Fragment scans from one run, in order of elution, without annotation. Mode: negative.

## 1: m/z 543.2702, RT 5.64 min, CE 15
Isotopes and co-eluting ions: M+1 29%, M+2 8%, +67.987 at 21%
mz = { 75.0086, 85.0285, 113.0235, 269.3135, 273.0422, 337.2310, 338.2346, 339.1072, 425.2477, 426.2485, 461.1320, 461.1394, 462.1382, 466.8230, 509.2354, 525.2527, 543.2696 };
y = { 0.008, 0.007, 0.021, 0.007, 0.009, 0.009, 0.005, 0.009, 0.012, 0.007, 0.020, 0.007, 0.007, 0.005, 0.016, 0.011, 1.000 };

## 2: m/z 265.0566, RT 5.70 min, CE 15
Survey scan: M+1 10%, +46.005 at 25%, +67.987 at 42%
mz = { 67.0587, 127.0056, 135.8752, 138.0943, 140.0508, 153.1273, 155.0764, 156.1331, 166.8641, 177.8566, 178.1640, 184.8495, 185.1229, 194.0564, 197.0679, 198.0729, 207.9823, 219.1032, 221.0740, 223.1582, 228.8987, 263.1373 };
y = { 0.303, 0.438, 0.292, 0.292, 0.494, 0.348, 0.686, 0.551, 0.360, 0.315, 0.551, 0.506, 0.303, 0.270, 1.000, 0.360, 0.393, 0.292, 0.281, 0.652, 0.697, 0.281 };

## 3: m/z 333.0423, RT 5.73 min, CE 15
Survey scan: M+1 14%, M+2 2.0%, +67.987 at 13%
mz = { 68.9987, 79.0549, 95.0501, 96.0539, 148.0503, 170.0625, 176.0547, 178.1001, 183.0613, 206.0901, 207.8576, 207.8687, 214.7961, 217.0885, 221.0751, 221.1133, 225.8681, 243.8776, 245.8951, 265.0554, 265.0869, 292.9924 };
y = { 0.300, 0.222, 0.300, 0.289, 0.244, 0.422, 0.344, 0.433, 0.317, 0.389, 0.300, 0.333, 0.322, 0.355, 0.289, 0.322, 1.000, 0.777, 0.244, 0.344, 0.233, 0.300 };

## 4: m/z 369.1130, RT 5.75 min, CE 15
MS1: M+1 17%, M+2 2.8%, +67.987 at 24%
mz = { 99.0090, 113.0248, 135.0447, 163.0389, 164.0432, 178.0621, 179.0677, 193.0856 };
y = { 0.044, 0.050, 0.318, 1.000, 0.142, 0.515, 0.062, 0.164 };

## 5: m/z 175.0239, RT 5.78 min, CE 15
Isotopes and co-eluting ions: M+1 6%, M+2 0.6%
mz = { 102.9717, 130.9591, 130.9663, 146.9617 };
y = { 1.000, 0.485, 1.000, 0.628 };

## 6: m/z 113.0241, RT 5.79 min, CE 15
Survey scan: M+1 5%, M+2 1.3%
mz = { 54.2207 };
y = { 1.000 };

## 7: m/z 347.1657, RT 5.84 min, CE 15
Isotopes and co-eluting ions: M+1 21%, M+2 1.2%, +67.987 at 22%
mz = { 72.9935, 85.0285, 111.0821, 113.0246, 114.0901, 121.0314, 145.9109, 153.1270, 157.0140, 167.9194, 168.9829, 187.1339, 190.1237, 200.9812, 215.0347, 217.0824, 245.0218, 269.9067, 303.1432, 319.1778, 320.1902, 347.1674 };
y = { 0.107, 0.107, 0.200, 0.161, 0.136, 0.112, 0.210, 0.195, 0.127, 0.102, 0.136, 0.156, 0.097, 0.112, 0.210, 0.132, 0.107, 0.136, 0.097, 0.141, 0.127, 1.000 };

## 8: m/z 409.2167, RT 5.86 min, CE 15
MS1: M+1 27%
mz = { 59.0124, 113.0223, 114.0285, 138.9439, 153.0256, 162.0284, 163.0384, 166.0513, 215.1091, 229.1151, 233.1154, 235.1330, 262.1095, 267.0627, 311.1341, 320.1680, 336.1530, 343.2102, 343.8005, 344.2089, 366.1575, 377.0444 };
y = { 0.231, 0.111, 0.113, 0.107, 0.220, 0.115, 1.000, 0.118, 0.149, 0.103, 0.354, 0.108, 0.118, 0.236, 0.113, 0.113, 0.164, 0.159, 0.123, 0.108, 0.123, 0.215 };

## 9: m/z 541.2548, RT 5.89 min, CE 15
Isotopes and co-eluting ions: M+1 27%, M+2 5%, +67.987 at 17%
mz = { 113.0243, 275.1982, 335.2186, 423.2314, 523.2432, 541.2546 };
y = { 0.009, 0.011, 0.021, 0.015, 0.010, 1.000 };

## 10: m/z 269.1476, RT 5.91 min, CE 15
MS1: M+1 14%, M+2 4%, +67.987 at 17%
mz = { 97.0405, 105.0205, 106.9795, 127.0510, 129.0375, 133.0651, 145.0604, 150.0670, 156.8893, 162.0290, 166.8667, 189.0882, 209.1551, 213.0550, 230.0566, 232.8299 };
y = { 0.399, 0.169, 0.355, 0.337, 0.151, 0.222, 1.000, 0.160, 0.257, 0.479, 0.133, 0.133, 0.204, 0.284, 0.169, 0.177 };

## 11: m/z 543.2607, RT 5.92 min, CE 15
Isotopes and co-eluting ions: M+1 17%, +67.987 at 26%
mz = { 84.0223, 101.0246, 113.0245, 151.0021, 193.0498, 229.0841, 242.9463, 276.1968, 314.0454, 323.1309, 330.0367, 335.2169, 359.1058, 418.9591, 429.8254, 431.1949, 434.0404, 459.1940, 477.2023, 477.2099, 506.3317, 543.2615 };
y = { 0.064, 0.058, 0.094, 0.066, 0.043, 0.051, 0.055, 0.043, 0.050, 0.068, 0.051, 0.061, 0.052, 0.073, 0.040, 0.072, 0.041, 0.044, 0.056, 0.048, 0.041, 1.000 };

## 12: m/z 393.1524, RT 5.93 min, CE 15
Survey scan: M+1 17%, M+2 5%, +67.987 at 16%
mz = { 107.0481, 109.0304, 121.0288, 133.0147, 137.0213, 147.8888, 151.9277, 157.9770, 169.1239, 191.0716, 215.1680, 223.9690, 243.1578, 249.9496, 257.1094, 282.0612, 300.0373, 313.1069, 325.1977, 349.1191, 349.1300, 379.1324 };
y = { 0.512, 0.284, 0.236, 0.228, 0.315, 0.276, 0.276, 0.301, 0.236, 0.228, 0.276, 0.366, 0.252, 0.390, 0.309, 1.000, 0.252, 0.410, 0.293, 0.231, 0.366, 0.268 };

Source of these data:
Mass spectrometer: Waters SYNAPT G2-S
